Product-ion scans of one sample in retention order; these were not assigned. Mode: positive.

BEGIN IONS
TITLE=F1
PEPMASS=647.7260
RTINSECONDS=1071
235.051 11
273.083 5
291.088 14
329.136 11
347.165 18
367.191 5
385.233 40
386.221 12
423.224 5
441.240 100
442.265 27
535.277 11
591.307 47
592.320 17
END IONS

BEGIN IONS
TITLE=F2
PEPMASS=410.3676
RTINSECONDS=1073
134.135 9
162.090 29
190.066 70
191.042 5
283.166 100
284.159 14
289.055 20
END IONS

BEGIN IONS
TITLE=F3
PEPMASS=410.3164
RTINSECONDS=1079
162.105 36
190.034 70
191.124 7
283.173 100
284.134 23
287.119 4
289.036 19
393.355 4
END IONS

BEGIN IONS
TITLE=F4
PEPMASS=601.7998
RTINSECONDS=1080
263.231 44
265.263 48
335.173 44
341.315 34
435.709 28
447.356 25
527.437 49
545.521 100
556.431 28
573.127 24
573.414 30
576.984 33
582.468 39
582.995 36
END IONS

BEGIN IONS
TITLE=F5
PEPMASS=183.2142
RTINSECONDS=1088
117.142 22
123.137 39
124.084 41
139.078 45
140.004 54
141.998 57
145.084 24
159.113 28
159.963 100
162.868 54
163.067 100
163.949 32
165.021 56
180.930 23
END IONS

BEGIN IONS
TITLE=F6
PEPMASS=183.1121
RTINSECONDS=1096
124.116 10
138.990 8
139.986 16
140.834 10
141.977 100
142.923 10
159.990 31
160.834 8
162.933 66
163.894 27
164.931 11
165.112 16
180.811 27
180.988 46
END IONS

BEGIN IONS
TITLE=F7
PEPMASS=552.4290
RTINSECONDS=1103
359.905 20
361.915 100
490.521 12
491.129 15
491.902 8
492.293 14
492.944 10
493.507 9
493.958 7
521.446 8
522.882 9
523.344 14
523.654 10
523.896 10
END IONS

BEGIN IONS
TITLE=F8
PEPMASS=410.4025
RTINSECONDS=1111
134.063 6
162.074 26
190.056 65
191.057 6
283.149 100
284.143 20
288.709 9
289.076 23
290.074 4
END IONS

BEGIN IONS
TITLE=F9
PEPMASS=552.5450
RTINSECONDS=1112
359.889 14
361.901 100
362.833 12
491.308 23
491.931 8
492.520 13
492.791 8
493.885 14
494.208 8
521.212 9
522.750 10
523.128 13
523.381 8
523.697 11
END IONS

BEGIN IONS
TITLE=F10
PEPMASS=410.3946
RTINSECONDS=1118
134.113 10
162.109 28
163.045 3
190.056 69
191.093 7
283.161 100
284.145 21
288.762 6
289.106 19
290.047 4
END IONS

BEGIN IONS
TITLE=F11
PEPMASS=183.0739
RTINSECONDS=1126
107.018 14
121.991 16
123.027 33
139.115 14
140.035 17
141.940 100
159.962 35
163.078 60
163.897 20
165.045 31
180.959 48
END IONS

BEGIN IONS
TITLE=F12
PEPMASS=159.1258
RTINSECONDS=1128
113.025 13
114.972 47
128.866 9
141.946 33
148.934 17
150.010 100
END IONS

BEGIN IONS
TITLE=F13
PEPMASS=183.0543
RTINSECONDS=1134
110.991 27
122.964 24
137.084 21
141.928 100
150.991 13
155.023 13
159.848 13
160.150 12
162.189 18
162.962 67
163.946 58
165.119 36
180.857 31
END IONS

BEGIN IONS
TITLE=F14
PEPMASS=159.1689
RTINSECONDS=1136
107.896 15
112.881 28
115.015 64
115.935 12
131.012 15
139.927 14
141.063 15
141.985 100
149.955 85
END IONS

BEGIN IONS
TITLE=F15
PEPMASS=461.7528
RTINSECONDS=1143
163.115 22
165.056 100
181.159 29
252.959 23
279.012 27
361.827 56
370.828 40
406.854 41
432.678 27
438.083 38
443.506 35
446.027 21
453.147 25
456.834 22
END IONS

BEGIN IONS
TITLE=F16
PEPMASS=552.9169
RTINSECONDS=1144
361.860 100
413.210 36
413.710 37
425.123 29
458.253 28
460.078 37
490.781 34
503.023 54
513.148 52
523.799 82
529.044 33
535.318 31
536.367 30
545.334 27
END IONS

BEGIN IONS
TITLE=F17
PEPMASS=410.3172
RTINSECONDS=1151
134.099 6
162.024 26
163.112 3
190.044 58
191.058 13
267.213 3
283.135 100
284.170 25
289.048 19
290.074 4
393.298 3
END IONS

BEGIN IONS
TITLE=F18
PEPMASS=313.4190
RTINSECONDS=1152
103.105 41
137.097 53
173.022 48
211.026 100
224.147 36
229.116 55
253.928 54
257.202 67
267.161 70
277.315 44
290.835 43
293.811 62
295.251 41
297.900 84
END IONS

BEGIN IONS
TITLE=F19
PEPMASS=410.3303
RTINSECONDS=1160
134.100 7
144.101 5
162.091 30
163.101 6
190.022 68
191.025 6
283.140 100
284.163 22
285.128 3
288.337 4
289.077 22
289.747 5
290.081 4
391.047 3
END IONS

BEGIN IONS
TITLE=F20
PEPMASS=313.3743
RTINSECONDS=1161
103.128 79
109.106 67
123.133 42
137.101 42
201.118 51
219.012 43
238.928 100
253.289 48
257.204 93
276.118 80
277.171 78
292.860 51
295.044 53
300.050 69
END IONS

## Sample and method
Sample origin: Fungi
Mass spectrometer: amaZon X
Preparation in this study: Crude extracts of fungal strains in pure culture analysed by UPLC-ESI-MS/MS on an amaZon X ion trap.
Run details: method: UPLC-ESI-MS/MS, amaZon X; setting: root endosphere isolate; material: crude extract of pure fungal culture
Title: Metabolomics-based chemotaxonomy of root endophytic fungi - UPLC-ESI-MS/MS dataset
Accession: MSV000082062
